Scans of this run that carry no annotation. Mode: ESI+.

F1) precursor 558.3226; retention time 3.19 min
peak_list = [(113.1047, 126), (120.0775, 131), (129.1011, 360), (136.0737, 133), (141.1015, 216), (155.1195, 253), (183.0741, 144), (197.1290, 225), (200.0996, 199), (200.1414, 829), (201.1073, 140), (210.0952, 137), (211.1077, 131), (225.1058, 150), (228.1336, 999), (242.1488, 201), (260.1597, 148), (299.1762, 194), (300.1773, 133), (314.1674, 249), (331.1930, 179), (343.1257, 131), (363.0771, 150), (367.2212, 129), (386.6859, 135), (409.2549, 129), (454.3322, 153), (476.7052, 131)]

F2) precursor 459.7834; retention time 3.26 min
peak_list = [(130.1039, 157), (150.8110, 174), (173.1226, 209), (184.1169, 155), (199.1782, 999), (200.1371, 190), (200.1821, 255), (200.2166, 157), (201.1197, 226), (211.1425, 164), (219.1425, 169), (227.1736, 714), (228.1762, 243), (233.1092, 766), (297.2093, 207), (305.1746, 164), (327.2094, 185), (344.2129, 162), (346.1924, 333), (348.2222, 162), (355.7478, 174), (358.1791, 259), (386.0492, 188), (387.2608, 174), (389.2209, 162), (403.1974, 169), (451.2808, 174), (459.7889, 657)]

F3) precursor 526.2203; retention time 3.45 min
peak_list = [(136.0754, 757), (136.1071, 113), (137.0781, 203), (165.0546, 269), (182.0786, 999), (188.0696, 174), (188.1166, 113), (189.1649, 101), (201.0920, 116), (233.1329, 96), (267.1382, 101), (274.1229, 98), (290.1103, 156), (321.1179, 98), (325.1986, 102), (365.1429, 129), (365.6532, 104), (371.1242, 107), (377.1499, 176), (394.1769, 144), (395.1787, 161), (404.1755, 111), (414.1284, 110), (438.7614, 108), (449.2029, 116), (450.7081, 119), (479.7129, 105), (481.3469, 102)]

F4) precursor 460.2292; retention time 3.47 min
peak_list = [(53.9002, 148), (118.0872, 705), (124.0410, 152), (129.1007, 340), (130.0639, 999), (131.0682, 215), (133.0611, 148), (159.0916, 461), (160.0943, 304), (166.0883, 215), (169.0908, 159), (183.1122, 152), (187.0838, 179), (187.1080, 200), (200.0872, 154), (214.1977, 175), (215.1015, 432), (233.1102, 565), (242.1848, 319), (260.0821, 175), (321.6665, 156), (334.1531, 225), (343.6783, 152), (344.7182, 173), (352.8704, 150), (368.2263, 252), (371.1375, 156), (389.1431, 169)]

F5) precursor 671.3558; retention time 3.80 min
peak_list = [(115.0844, 116), (129.1171, 125), (130.0629, 283), (134.9986, 120), (138.0551, 125), (142.9319, 120), (166.0893, 138), (173.1250, 129), (201.1287, 136), (215.1412, 239), (231.0881, 140), (233.1548, 142), (244.1622, 182), (262.9475, 166), (263.1385, 999), (264.1400, 188), (274.0834, 125), (315.1581, 136), (370.0987, 131), (414.2643, 131), (423.6791, 145), (458.3234, 160), (474.3122, 180), (513.2363, 131), (572.3486, 125), (596.3148, 136), (600.3260, 123), (669.2892, 169)]

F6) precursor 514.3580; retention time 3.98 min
peak_list = [(98.0594, 151), (101.0800, 175), (112.0943, 151), (129.1016, 130), (132.0997, 138), (134.0948, 134), (143.1176, 225), (165.0549, 208), (171.1089, 480), (194.1300, 151), (199.1796, 517), (203.1109, 156), (211.1769, 214), (218.9040, 141), (219.1452, 180), (227.1716, 240), (229.1163, 156), (231.1674, 999), (232.1717, 147), (279.1281, 184), (283.3416, 162), (284.1987, 244), (328.1914, 138), (335.2073, 143), (335.9356, 156), (344.2518, 180), (391.2056, 136), (456.3169, 201)]

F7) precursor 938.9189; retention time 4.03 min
peak_list = [(211.1418, 140), (212.1401, 115), (231.1670, 255), (244.1336, 180), (269.0587, 117), (271.1135, 133), (310.2078, 244), (335.2477, 83), (336.1545, 110), (353.2365, 83), (358.1099, 95), (409.2911, 90), (410.2971, 90), (426.2241, 88), (441.3065, 999), (442.3094, 426), (442.3540, 151), (443.3195, 95), (444.3211, 108), (454.1896, 122), (461.1324, 90), (595.8348, 101), (698.2556, 113), (742.3483, 86), (752.0145, 95), (795.5034, 95), (809.0836, 83), (872.8729, 237)]

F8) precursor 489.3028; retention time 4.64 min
peak_list = [(132.1044, 350), (141.0632, 254), (188.0704, 265), (189.0749, 378), (207.0896, 248), (244.2650, 254), (250.1719, 288), (264.1515, 237), (264.2743, 254), (277.0568, 265), (277.0965, 373), (295.9975, 344), (318.1296, 282), (341.0193, 327), (364.6661, 282), (368.2430, 294), (377.0376, 277), (378.9660, 288), (385.1241, 361), (388.2081, 248), (395.1871, 282), (413.2581, 468), (414.2607, 322), (430.0658, 248), (461.3033, 361), (470.2859, 807), (471.2957, 429), (489.3018, 999)]

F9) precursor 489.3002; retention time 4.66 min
peak_list = [(125.0347, 187), (128.9839, 211), (133.0656, 184), (136.0747, 201), (159.1068, 184), (226.1000, 215), (241.8816, 239), (249.9956, 256), (266.1419, 239), (279.1682, 171), (283.1678, 177), (300.9285, 235), (340.8502, 171), (354.2195, 174), (370.9636, 228), (381.2290, 171), (385.0341, 198), (387.1433, 191), (413.2615, 389), (414.2669, 395), (415.2967, 198), (415.6695, 194), (435.3332, 187), (452.2858, 341), (465.2606, 174), (470.2925, 399), (472.2907, 286), (489.2976, 999)]

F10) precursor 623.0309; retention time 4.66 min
peak_list = [(95.9860, 317), (120.0815, 365), (129.0991, 312), (173.1329, 312), (182.0861, 444), (187.0793, 312), (187.1453, 829), (196.0837, 338), (216.1571, 439), (249.2074, 322), (272.1570, 301), (276.1276, 386), (296.8700, 354), (340.1716, 333), (347.2545, 370), (359.1713, 349), (380.3407, 322), (427.2938, 328), (443.2490, 333), (456.2323, 338), (504.2664, 750), (505.2640, 306), (506.2720, 338), (522.2654, 306), (536.9849, 359), (540.0071, 328), (559.0168, 391), (623.0373, 999)]

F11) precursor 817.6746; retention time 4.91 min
peak_list = [(184.0712, 999), (185.0719, 194), (186.0750, 76), (197.1291, 76), (204.0828, 88), (243.0705, 94), (247.1222, 106), (250.1734, 79), (263.2316, 89), (293.2033, 76), (343.2291, 84), (394.6658, 79), (428.1512, 76), (434.8693, 86), (434.9771, 83), (437.2020, 83), (452.9144, 89), (482.7791, 103), (490.0257, 76), (493.2211, 94), (494.8602, 93), (512.9759, 83), (585.1459, 86), (629.5853, 76), (632.5715, 89), (633.5967, 86), (799.7031, 98), (817.6859, 81)]

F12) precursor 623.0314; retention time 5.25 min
peak_list = [(104.1061, 740), (160.0938, 333), (167.9982, 389), (188.1085, 376), (223.0854, 333), (237.2361, 327), (266.9471, 382), (301.0838, 314), (306.8679, 296), (310.2689, 407), (310.9135, 333), (318.3103, 320), (327.0332, 302), (332.9913, 389), (338.2753, 302), (342.3125, 302), (353.0086, 314), (394.9499, 314), (397.1691, 419), (398.8466, 450), (415.9601, 740), (419.7200, 327), (448.8831, 290), (468.9511, 394), (540.0074, 999), (561.1340, 302), (594.6417, 394), (623.0294, 919)]

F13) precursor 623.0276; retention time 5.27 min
peak_list = [(102.0598, 248), (110.0790, 268), (186.1237, 204), (199.0763, 224), (207.1268, 228), (239.9904, 196), (265.2753, 240), (289.3054, 228), (310.0554, 196), (312.9638, 212), (335.2660, 212), (349.0164, 212), (364.1917, 220), (424.9448, 204), (426.9920, 204), (437.2016, 212), (437.2559, 220), (455.9768, 220), (468.1466, 200), (475.2180, 232), (475.9825, 268), (532.9256, 292), (540.0087, 496), (540.0452, 284), (540.8846, 272), (563.6797, 300), (619.5752, 212), (623.0278, 999)]

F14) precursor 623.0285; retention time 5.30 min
peak_list = [(104.1060, 511), (110.0727, 464), (120.0815, 663), (249.1164, 503), (272.2372, 432), (288.2918, 559), (303.2433, 424), (353.9577, 472), (367.2630, 480), (379.2870, 496), (393.9655, 448), (394.9312, 488), (419.8502, 511), (421.9871, 551), (432.2324, 432), (443.1067, 472), (443.2509, 440), (447.8223, 440), (450.4214, 448), (468.8218, 472), (477.9952, 440), (505.0689, 519), (514.0429, 464), (526.9902, 472), (540.0062, 839), (541.0302, 511), (621.0154, 424), (623.0324, 999)]

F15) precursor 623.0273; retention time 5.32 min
peak_list = [(104.1061, 401), (120.0827, 394), (144.0368, 357), (216.1075, 372), (223.0171, 394), (226.0821, 343), (234.0505, 357), (271.1953, 416), (313.1431, 350), (332.8934, 394), (339.2961, 372), (363.3007, 481), (373.9636, 437), (391.2452, 343), (408.2422, 437), (417.9503, 357), (426.8029, 357), (437.1917, 343), (438.2039, 401), (447.8939, 372), (455.1801, 416), (472.9196, 372), (539.9982, 999), (541.7538, 423), (558.0258, 423), (592.8060, 467), (599.8736, 408), (623.0322, 846)]

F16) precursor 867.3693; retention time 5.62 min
peak_list = [(129.0516, 84), (151.0673, 72), (184.0682, 64), (231.0344, 88), (244.2724, 80), (301.1802, 82), (302.1469, 98), (403.9119, 80), (437.1910, 94), (437.2929, 74), (438.1974, 102), (453.1653, 999), (453.2565, 75), (454.1700, 247), (454.3151, 72), (455.1680, 145), (456.1658, 64), (456.1964, 121), (472.9280, 68), (514.0472, 64), (543.7726, 95), (555.2585, 79), (558.9603, 92), (566.2433, 70), (605.5732, 74), (675.8879, 71), (770.4078, 67), (770.4955, 70)]

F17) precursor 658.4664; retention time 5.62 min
peak_list = [(120.0815, 78), (130.1038, 73), (161.8666, 90), (175.0369, 78), (200.9568, 80), (201.1174, 68), (219.8756, 81), (235.0154, 69), (244.2630, 999), (245.2637, 196), (247.1469, 77), (251.0464, 74), (278.1229, 64), (292.0944, 99), (331.2053, 60), (369.1777, 65), (374.0672, 68), (437.1949, 203), (439.1987, 64), (439.2446, 76), (465.1833, 70), (467.1812, 68), (476.9567, 90), (517.0125, 68), (524.2694, 65), (551.2143, 86), (581.2376, 77), (614.3657, 65)]

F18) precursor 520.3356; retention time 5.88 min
peak_list = [(77.9520, 85), (104.1070, 200), (105.0737, 64), (124.9999, 79), (146.9813, 51), (173.0807, 62), (176.0378, 59), (184.0726, 999), (185.0752, 68), (251.1033, 52), (258.1223, 74), (289.2276, 68), (313.2675, 120), (323.1375, 61), (337.0918, 79), (337.2864, 70), (339.2848, 79), (342.4044, 52), (343.2325, 55), (344.2571, 51), (414.1675, 53), (451.0673, 60), (459.2467, 285), (460.2477, 70), (461.2477, 81), (461.3630, 62), (464.0225, 55), (504.3278, 56)]

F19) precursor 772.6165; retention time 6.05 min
peak_list = [(109.0991, 53), (122.1072, 57), (133.0980, 57), (155.0093, 54), (161.0436, 66), (164.0082, 106), (166.1819, 54), (183.2093, 54), (184.0725, 999), (185.0791, 116), (201.0896, 79), (229.1624, 54), (249.1545, 53), (263.1447, 60), (281.1283, 54), (388.2829, 56), (414.3096, 56), (518.3243, 55), (518.3658, 54), (535.2736, 50), (563.5459, 67), (581.9962, 54), (601.5260, 50), (643.2705, 53), (669.1107, 58), (768.7330, 50), (770.6013, 50), (772.6178, 53)]

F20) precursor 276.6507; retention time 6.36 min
peak_list = [(98.9868, 83), (106.0888, 114), (117.0687, 80), (119.0926, 99), (121.0223, 102), (129.0517, 117), (133.0978, 97), (135.0773, 82), (137.0569, 82), (147.1138, 123), (149.0207, 999), (154.9448, 102), (161.0965, 235), (165.0573, 82), (169.0434, 117), (171.1146, 90), (172.9526, 82), (179.1095, 88), (180.0214, 92), (184.0670, 88), (193.1280, 99), (217.0576, 94), (217.1564, 90), (221.1140, 131), (223.1271, 87), (233.1908, 83), (234.1631, 88), (235.1649, 169)]

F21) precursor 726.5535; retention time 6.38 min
peak_list = [(99.1153, 140), (104.1101, 214), (105.0676, 223), (129.0743, 144), (137.0946, 153), (159.1144, 140), (184.0723, 256), (239.0981, 160), (245.2289, 140), (251.1410, 138), (279.2654, 149), (317.0526, 144), (337.2771, 247), (339.2879, 944), (361.2733, 999), (362.2761, 308), (364.2633, 166), (390.2668, 144), (392.2886, 221), (460.2761, 153), (542.4940, 500), (542.5616, 166), (543.4855, 149), (543.5239, 168), (587.5472, 149), (666.4841, 551), (667.4845, 407), (726.5432, 236)]

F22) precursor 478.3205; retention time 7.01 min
peak_list = [(98.9849, 69), (133.0819, 71), (149.0927, 95), (171.1069, 63), (179.0867, 73), (180.1123, 83), (184.0675, 85), (188.9166, 65), (194.1266, 72), (196.1035, 79), (207.0955, 76), (211.0936, 97), (217.0760, 61), (223.0560, 64), (233.1424, 92), (270.2374, 76), (308.3372, 68), (324.3109, 69), (339.2159, 67), (339.2855, 92), (343.2524, 85), (344.2206, 69), (373.2188, 67), (390.2909, 87), (391.2261, 71), (396.2273, 91), (462.7821, 100), (478.3215, 999)]

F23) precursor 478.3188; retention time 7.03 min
peak_list = [(127.0700, 48), (133.0909, 64), (134.9987, 53), (135.1235, 72), (140.0692, 62), (143.1389, 52), (148.0604, 53), (171.0548, 43), (181.0470, 43), (227.0845, 49), (232.0993, 44), (255.0275, 49), (308.3272, 95), (309.3243, 50), (314.1746, 58), (327.1303, 58), (330.1934, 56), (334.3130, 46), (337.2744, 56), (339.2961, 49), (340.2855, 65), (351.1773, 46), (425.1783, 43), (436.2589, 58), (455.3880, 45), (474.3127, 47), (476.1500, 43), (478.3180, 999)]

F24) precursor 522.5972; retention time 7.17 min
peak_list = [(133.0862, 210), (144.0798, 90), (165.0690, 107), (178.1673, 98), (184.0708, 181), (204.0572, 102), (230.9923, 105), (256.2989, 92), (258.0330, 127), (258.2725, 113), (264.1289, 90), (270.2783, 90), (270.3189, 150), (279.1551, 96), (279.2348, 94), (282.1755, 96), (294.3139, 96), (344.1466, 94), (365.3589, 115), (367.0234, 120), (371.2664, 92), (381.3263, 92), (445.1765, 109), (469.3345, 116), (479.3304, 100), (506.3253, 92), (510.9518, 100), (522.5947, 999)]

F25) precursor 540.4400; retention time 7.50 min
peak_list = [(118.0882, 120), (133.0862, 999), (135.1142, 194), (151.0732, 134), (166.0946, 146), (167.9725, 118), (169.0881, 116), (177.1070, 127), (183.1095, 139), (221.1397, 164), (223.0824, 153), (239.1412, 335), (251.1631, 155), (270.1848, 187), (270.2781, 555), (270.3135, 534), (271.2807, 518), (272.2897, 148), (277.2089, 150), (278.1463, 127), (283.1780, 192), (285.1852, 116), (327.2040, 127), (343.1736, 132), (400.9732, 123), (441.3804, 197), (500.3271, 134), (538.5912, 183)]

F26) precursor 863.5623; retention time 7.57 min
peak_list = [(123.0490, 152), (184.0722, 554), (185.0731, 172), (247.2503, 131), (261.0882, 116), (263.2381, 129), (265.0181, 152), (265.2479, 124), (329.2335, 187), (332.1324, 134), (335.4008, 119), (355.9504, 131), (459.2906, 129), (466.2520, 131), (495.4087, 134), (569.2578, 149), (584.4152, 114), (603.5305, 999), (603.6192, 197), (604.5372, 422), (605.5495, 488), (635.5446, 147), (725.5796, 119), (728.5275, 121), (743.5571, 121), (757.5798, 121), (764.5441, 142), (860.6426, 180)]

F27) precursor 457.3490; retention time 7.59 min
peak_list = [(102.0658, 131), (105.0697, 113), (117.0688, 101), (119.0970, 87), (129.0879, 83), (139.1115, 87), (143.1318, 137), (163.0627, 81), (169.1365, 151), (198.9698, 75), (205.1519, 89), (211.1483, 89), (212.1200, 69), (216.9852, 101), (230.2377, 125), (257.2768, 91), (261.1331, 147), (298.3517, 180), (299.1935, 75), (308.8072, 69), (325.2027, 89), (339.2048, 91), (380.3139, 103), (419.0811, 69), (433.4652, 155), (454.5190, 75), (455.5002, 105), (457.3491, 999)]

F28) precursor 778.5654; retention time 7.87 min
peak_list = [(96.0892, 45), (131.0872, 63), (133.0984, 46), (140.1438, 37), (146.9824, 45), (173.8423, 41), (184.0726, 999), (185.0744, 137), (186.0802, 41), (307.2925, 37), (337.2718, 55), (339.2946, 52), (361.2707, 188), (361.3403, 67), (363.2816, 48), (385.2681, 63), (387.2873, 69), (388.2854, 53), (389.3008, 116), (390.2731, 42), (391.2841, 69), (392.2872, 53), (416.2885, 40), (599.4988, 40), (639.5729, 45), (720.5931, 37), (721.4780, 39), (775.6393, 48)]

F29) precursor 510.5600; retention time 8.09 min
peak_list = [(97.0661, 131), (104.1102, 115), (117.0989, 101), (133.0836, 226), (140.0735, 141), (142.1679, 143), (153.1611, 109), (156.1373, 129), (163.0322, 107), (167.1389, 101), (177.1115, 141), (184.0739, 93), (209.1371, 99), (211.2466, 173), (223.1420, 107), (241.2670, 99), (256.2575, 111), (258.2774, 133), (266.1454, 105), (268.3095, 123), (276.1345, 113), (282.3119, 157), (283.3203, 117), (301.1392, 103), (481.7053, 135), (499.9495, 141), (508.5626, 93), (510.5636, 999)]

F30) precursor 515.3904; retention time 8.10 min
peak_list = [(77.9923, 71), (104.1081, 122), (109.0844, 96), (119.0882, 92), (120.0838, 96), (131.0601, 100), (132.0998, 94), (155.1403, 98), (162.0868, 90), (184.0684, 90), (211.1107, 118), (259.0876, 80), (270.1554, 124), (277.1725, 98), (279.1849, 75), (289.1667, 86), (308.2519, 96), (387.2842, 80), (413.3346, 100), (415.7994, 88), (419.2437, 128), (436.7281, 73), (449.4013, 112), (452.3093, 84), (467.3598, 75), (512.5659, 92), (513.3428, 86), (515.3891, 999)]

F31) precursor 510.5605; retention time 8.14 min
peak_list = [(142.1607, 78), (142.9368, 92), (144.1155, 154), (147.0969, 88), (154.1046, 86), (155.0116, 88), (164.9259, 102), (177.1128, 72), (179.1476, 97), (242.2899, 69), (251.2324, 95), (254.2812, 81), (264.2741, 76), (282.3180, 166), (283.3261, 58), (286.3091, 97), (287.3207, 58), (312.2502, 85), (322.3375, 64), (336.3581, 99), (351.1958, 65), (352.7994, 88), (367.2783, 83), (466.3203, 74), (492.5479, 145), (493.5468, 65), (508.5367, 62), (510.5562, 999)]

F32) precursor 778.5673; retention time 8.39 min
peak_list = [(105.0695, 36), (121.1008, 37), (124.0873, 35), (124.9976, 39), (146.9806, 55), (184.0719, 999), (185.0746, 115), (186.0790, 59), (189.1621, 42), (203.1804, 41), (361.2710, 133), (362.2697, 45), (385.2714, 44), (386.2823, 36), (387.2833, 97), (388.2885, 50), (389.3022, 71), (390.2732, 34), (416.2895, 32), (418.3058, 29), (423.3452, 36), (599.4968, 44), (635.5419, 40), (636.5414, 40), (641.5711, 32), (721.4703, 51), (723.4822, 43), (775.6245, 50)]

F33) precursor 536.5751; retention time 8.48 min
peak_list = [(104.0797, 64), (124.0798, 107), (124.9992, 106), (126.0191, 109), (152.0683, 90), (166.0306, 75), (184.1277, 55), (211.1425, 53), (233.1513, 64), (242.2374, 87), (245.0609, 55), (253.2530, 46), (254.2377, 50), (256.2607, 69), (282.3124, 95), (284.2964, 48), (317.2332, 80), (331.2128, 77), (379.3144, 72), (392.2762, 48), (493.5432, 53), (495.2669, 72), (495.3377, 56), (496.2982, 56), (516.4346, 58), (520.5761, 71), (526.1832, 93), (536.5785, 999)]

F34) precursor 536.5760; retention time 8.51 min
peak_list = [(98.0792, 115), (137.0970, 111), (147.0656, 140), (153.1611, 133), (175.1450, 106), (195.1248, 88), (202.0292, 95), (230.1442, 118), (256.2655, 145), (258.2757, 106), (263.1961, 102), (264.2646, 136), (270.3091, 104), (282.3124, 102), (284.3026, 156), (285.2961, 104), (286.3008, 104), (307.2582, 93), (320.0186, 102), (354.3732, 97), (362.3732, 88), (395.3610, 118), (406.2287, 111), (492.5457, 102), (532.4531, 93), (533.3296, 129), (534.5616, 129), (536.5755, 999)]

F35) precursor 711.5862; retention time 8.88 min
peak_list = [(95.0826, 60), (137.1365, 97), (146.9812, 75), (183.2090, 56), (184.0724, 999), (185.0729, 145), (185.1216, 64), (186.0768, 70), (187.0766, 51), (199.0089, 56), (268.2669, 48), (281.2511, 57), (321.2962, 60), (337.2742, 64), (339.2704, 50), (346.2847, 48), (382.4525, 67), (389.3562, 69), (413.2640, 63), (464.3093, 54), (468.5034, 64), (509.4922, 61), (512.5568, 50), (524.5882, 70), (566.5429, 60), (575.5109, 55), (653.4465, 50), (656.4697, 102)]

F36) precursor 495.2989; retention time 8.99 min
peak_list = [(147.1138, 27), (150.1380, 31), (172.0076, 31), (184.0737, 38), (184.1250, 28), (186.9924, 45), (193.1610, 26), (226.2555, 26), (239.2426, 25), (240.2583, 30), (251.0025, 30), (254.2465, 122), (254.2801, 25), (268.2957, 26), (272.2558, 78), (282.3146, 34), (328.8943, 25), (352.3068, 26), (363.2328, 29), (367.9987, 34), (370.4049, 38), (405.3996, 27), (421.3464, 26), (447.7677, 26), (475.3304, 34), (478.5266, 33), (478.8168, 28), (495.2976, 999)]

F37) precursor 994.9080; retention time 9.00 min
peak_list = [(168.0626, 79), (184.0764, 121), (240.1875, 70), (286.9906, 80), (292.1115, 86), (338.3228, 76), (344.1390, 86), (346.1110, 69), (375.0407, 80), (384.1494, 79), (400.1616, 67), (414.2726, 86), (475.7336, 69), (476.6879, 88), (492.3690, 85), (505.3996, 88), (520.3824, 206), (521.4001, 148), (522.5968, 999), (522.6625, 137), (523.5987, 429), (523.6671, 73), (524.6029, 235), (524.6630, 75), (619.5353, 67), (660.2287, 80), (675.5214, 75), (811.6128, 75)]

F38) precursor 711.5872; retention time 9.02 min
peak_list = [(124.9960, 46), (133.1300, 89), (184.0724, 999), (184.0999, 94), (185.0768, 128), (185.8663, 46), (186.0771, 122), (195.1249, 40), (204.0857, 42), (275.2764, 72), (277.1230, 47), (287.3075, 48), (291.2325, 51), (309.1742, 84), (321.2396, 41), (325.2780, 53), (331.3468, 42), (337.2668, 53), (360.3216, 40), (361.2391, 57), (363.2821, 56), (364.2943, 54), (365.3042, 55), (413.2640, 57), (464.3612, 58), (524.6252, 48), (655.4626, 95), (708.5733, 40)]

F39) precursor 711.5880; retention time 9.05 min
peak_list = [(109.1033, 94), (124.0876, 105), (125.0016, 92), (127.8466, 121), (146.9899, 107), (183.9877, 118), (184.0736, 999), (185.0766, 421), (185.1165, 109), (186.0764, 302), (187.0808, 127), (220.1474, 103), (267.2558, 97), (280.0994, 99), (284.3034, 118), (286.3021, 97), (310.2623, 101), (337.2748, 92), (347.1552, 99), (430.3466, 114), (468.3752, 107), (509.4886, 101), (510.4897, 94), (536.9997, 99), (538.5993, 112), (653.4186, 121), (655.4628, 110), (708.5964, 156)]

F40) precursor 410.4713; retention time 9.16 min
peak_list = [(96.1010, 175), (97.8981, 106), (105.0656, 99), (109.1031, 110), (119.0839, 89), (125.0703, 121), (135.1142, 104), (154.1688, 149), (184.0738, 255), (186.8104, 91), (205.1233, 115), (214.2472, 82), (242.2807, 95), (244.2587, 71), (254.2408, 106), (259.2796, 93), (260.2440, 74), (264.2658, 110), (266.2685, 128), (307.1814, 102), (320.2532, 117), (334.2149, 71), (368.3878, 82), (382.0213, 136), (407.8487, 106), (408.4792, 84), (410.4687, 999)]

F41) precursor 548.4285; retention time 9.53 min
peak_list = [(100.1134, 111), (155.1504, 98), (165.0895, 87), (254.2434, 158), (267.1465, 98), (267.1713, 102), (275.2040, 93), (281.0483, 102), (281.7280, 100), (282.2757, 999), (283.2774, 468), (284.2602, 107), (292.2343, 89), (296.3364, 95), (298.8740, 104), (299.0665, 107), (341.2913, 113), (352.3595, 98), (361.3677, 102), (363.1733, 231), (416.2702, 116), (492.5529, 118), (493.5481, 115), (510.5545, 247), (518.5333, 100), (545.4576, 115), (546.4701, 106), (548.4280, 639)]

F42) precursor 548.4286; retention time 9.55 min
peak_list = [(119.0385, 87), (133.0612, 84), (180.0589, 98), (192.9983, 84), (256.2545, 84), (270.3092, 115), (272.2900, 91), (278.2095, 133), (282.2775, 999), (283.2803, 178), (284.2541, 164), (284.3100, 136), (296.2918, 133), (327.2241, 127), (363.1643, 195), (419.2291, 84), (420.2541, 100), (437.4516, 89), (447.4192, 86), (477.3292, 93), (492.3740, 98), (492.5450, 87), (493.5478, 98), (510.5793, 98), (545.4110, 84), (546.4003, 115), (546.4653, 96), (548.4283, 890)]

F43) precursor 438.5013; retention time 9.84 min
peak_list = [(124.0743, 52), (125.1327, 47), (127.1105, 75), (173.0574, 62), (184.0713, 56), (186.8839, 48), (190.1069, 67), (200.2393, 59), (213.1810, 71), (214.2564, 50), (229.2646, 51), (237.9098, 56), (240.2679, 70), (242.3057, 57), (244.2590, 54), (244.2962, 53), (255.1389, 49), (255.2786, 47), (268.3071, 59), (270.3140, 63), (282.2759, 46), (286.3112, 52), (356.7649, 59), (391.8318, 75), (402.3800, 56), (436.4840, 130), (436.8781, 49), (438.5011, 999)]

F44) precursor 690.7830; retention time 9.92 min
peak_list = [(97.0681, 171), (104.1103, 166), (110.0792, 137), (119.0884, 116), (153.1071, 137), (166.0977, 143), (184.0728, 999), (195.1222, 127), (249.1419, 114), (251.2139, 148), (281.0450, 105), (314.2278, 132), (322.1096, 109), (337.1068, 148), (337.2127, 148), (411.4621, 118), (427.3498, 118), (468.5085, 123), (469.5115, 112), (470.9900, 155), (474.9368, 127), (510.5541, 123), (522.6052, 337), (547.4975, 123), (549.5505, 125), (551.5393, 139), (655.6307, 118), (690.7817, 455)]

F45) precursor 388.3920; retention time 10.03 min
peak_list = [(105.0697, 107), (127.0723, 98), (149.0271, 109), (161.0686, 96), (163.1261, 76), (163.1439, 109), (190.1644, 113), (196.9198, 111), (209.1629, 96), (254.2790, 87), (256.2543, 104), (274.2648, 76), (281.1814, 72), (286.1125, 104), (307.2791, 105), (312.3418, 74), (313.3297, 115), (328.1739, 104), (339.3329, 59), (341.2176, 81), (345.2390, 85), (345.2796, 68), (371.1707, 113), (372.0865, 68), (375.3451, 124), (388.3930, 999)]

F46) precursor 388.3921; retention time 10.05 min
peak_list = [(109.0989, 66), (123.8638, 83), (133.0954, 64), (149.0245, 83), (164.1023, 105), (245.9889, 83), (263.2700, 75), (273.1201, 70), (284.3297, 60), (295.3546, 82), (312.3239, 53), (317.2967, 94), (325.3242, 35), (337.3618, 60), (343.2250, 42), (349.2501, 85), (370.3244, 60), (372.3776, 95), (375.3601, 73), (386.3458, 62), (388.3914, 999)]

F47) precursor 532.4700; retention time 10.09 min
peak_list = [(120.0838, 170), (121.0791, 166), (124.1185, 183), (137.1040, 206), (149.1363, 153), (167.1415, 183), (190.1123, 196), (203.1468, 199), (205.0466, 137), (228.1943, 199), (244.0569, 186), (282.2457, 144), (284.0686, 186), (284.2906, 336), (326.2502, 134), (345.2206, 225), (357.1966, 219), (466.0374, 209), (486.4373, 186), (489.3878, 140), (491.9990, 134), (492.4929, 163), (503.1280, 157), (515.5137, 134), (518.3156, 180), (529.5858, 160), (530.4691, 147), (532.4684, 999)]

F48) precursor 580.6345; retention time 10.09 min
peak_list = [(145.1268, 146), (155.1404, 146), (161.0964, 161), (254.2838, 779), (255.2837, 278), (256.2582, 284), (268.2986, 168), (282.3156, 999), (283.3107, 211), (284.2921, 258), (285.2889, 150), (296.3291, 195), (312.2887, 255), (454.5275, 155), (492.5480, 305), (509.4433, 150), (510.5492, 220), (511.5583, 222), (522.5991, 164), (536.2437, 168), (536.5823, 181), (537.2432, 327), (537.5760, 293), (538.5873, 148), (562.5847, 246), (563.6138, 179), (578.4412, 170), (580.6409, 202)]

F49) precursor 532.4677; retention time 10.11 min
peak_list = [(65.0872, 151), (95.0885, 148), (111.0614, 142), (124.0897, 166), (133.0887, 154), (134.0697, 166), (149.0247, 160), (165.0929, 194), (166.0844, 204), (223.0856, 188), (239.2428, 136), (259.1678, 170), (270.2568, 188), (284.2906, 419), (310.2866, 219), (345.3018, 234), (402.3758, 160), (405.3318, 148), (429.2048, 185), (485.4426, 173), (487.3496, 173), (487.4023, 160), (518.2794, 163), (529.3967, 170), (529.4760, 142), (530.4263, 228), (530.5652, 145), (532.4689, 999)]

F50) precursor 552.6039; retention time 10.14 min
peak_list = [(118.0838, 144), (133.0840, 153), (137.1015, 170), (141.1174, 165), (165.0891, 144), (167.0771, 168), (228.2271, 156), (254.2820, 862), (254.9416, 156), (255.2827, 177), (256.2642, 367), (257.2797, 194), (258.2696, 156), (268.3040, 323), (269.3065, 144), (270.3135, 271), (282.3153, 999), (283.3116, 276), (284.2915, 240), (286.3107, 237), (394.3534, 146), (464.5132, 208), (492.5441, 249), (493.5547, 300), (511.5578, 254), (515.5447, 146), (550.6257, 685), (552.6061, 290)]

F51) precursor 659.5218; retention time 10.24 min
peak_list = [(96.0895, 87), (124.0913, 86), (125.0838, 91), (153.0948, 86), (161.0865, 137), (176.0644, 106), (185.0678, 98), (192.0909, 101), (207.1270, 105), (208.1323, 103), (208.2126, 94), (228.2395, 109), (230.2439, 103), (254.2475, 112), (255.1262, 100), (340.3005, 92), (366.3119, 100), (391.2733, 95), (403.2458, 115), (424.5069, 84), (438.5167, 114), (446.7426, 91), (454.4829, 101), (491.3823, 84), (656.6315, 142), (657.6383, 136), (657.7231, 97), (659.5244, 999)]

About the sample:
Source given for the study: Pseudomonas aeruginosa group
Mass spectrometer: maXis
Run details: material: sputum (uncultured)
Title: WinCF pH Experiments
